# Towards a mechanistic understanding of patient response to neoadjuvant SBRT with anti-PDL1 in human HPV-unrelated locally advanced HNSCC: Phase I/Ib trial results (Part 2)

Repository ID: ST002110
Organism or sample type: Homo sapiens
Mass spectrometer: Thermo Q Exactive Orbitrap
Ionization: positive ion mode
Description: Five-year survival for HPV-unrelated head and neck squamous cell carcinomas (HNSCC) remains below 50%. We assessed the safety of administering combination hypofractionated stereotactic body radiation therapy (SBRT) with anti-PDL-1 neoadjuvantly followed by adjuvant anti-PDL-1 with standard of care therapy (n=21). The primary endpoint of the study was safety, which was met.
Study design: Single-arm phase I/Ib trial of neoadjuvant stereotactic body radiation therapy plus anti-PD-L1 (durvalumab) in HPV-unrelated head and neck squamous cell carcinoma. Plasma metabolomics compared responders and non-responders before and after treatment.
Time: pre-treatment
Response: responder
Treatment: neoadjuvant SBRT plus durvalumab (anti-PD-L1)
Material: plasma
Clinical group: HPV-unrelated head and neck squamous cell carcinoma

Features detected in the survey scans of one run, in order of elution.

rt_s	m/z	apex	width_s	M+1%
90	185.153	3.1e4	8	-
90	675.837	3.0e5	10	-
90	293.910	8.0e4	9	-
90	272.951	7.2e4	8	-
90	92.070	3.9e4	16	-
90	235.169	3.9e4	27	-
90	139.087	3.4e4	17	-
90	195.138	3.2e4	13	-
90	569.777	3.0e4	2	-
90	506.890	2.7e4	7	-
90	401.994	6.4e4	9	-
90	112.519	4.3e4	3	-
90	717.877	3.9e4	4	-
90	426.843	3.6e4	8	-
90	755.704	3.6e4	14	-
90	359.369	4.2e4	12	-
90	382.381	2.3e4	2	-
90	117.054	1.6e4	3	-
91	616.782	3.1e5	10	-
91	487.871	1.7e5	11	-
91	144.138	7.7e4	14	-
91	148.063	5.1e4	4	-
91	215.045	5.0e4	6	-
91	403.850	3.7e4	19	-
91	137.096	3.5e4	4	-
91	181.122	3.1e4	2	-
91	167.070	2.3e4	3	-
91	441.866	2.3e4	2	-
91	158.075	2.3e4	4	-
91	657.819	1.4e5	42	-
91	642.737	9.9e4	6	96
91	444.851	8.0e4	16	-
91	145.134	6.7e4	7	-
91	193.056	5.0e4	10	-
91	293.412	4.3e4	5	-
91	715.860	4.2e4	10	-
91	125.529	3.4e4	5	-
91	656.804	3.1e4	4	-
91	123.080	3.0e4	6	-
91	209.153	3.0e4	8	-
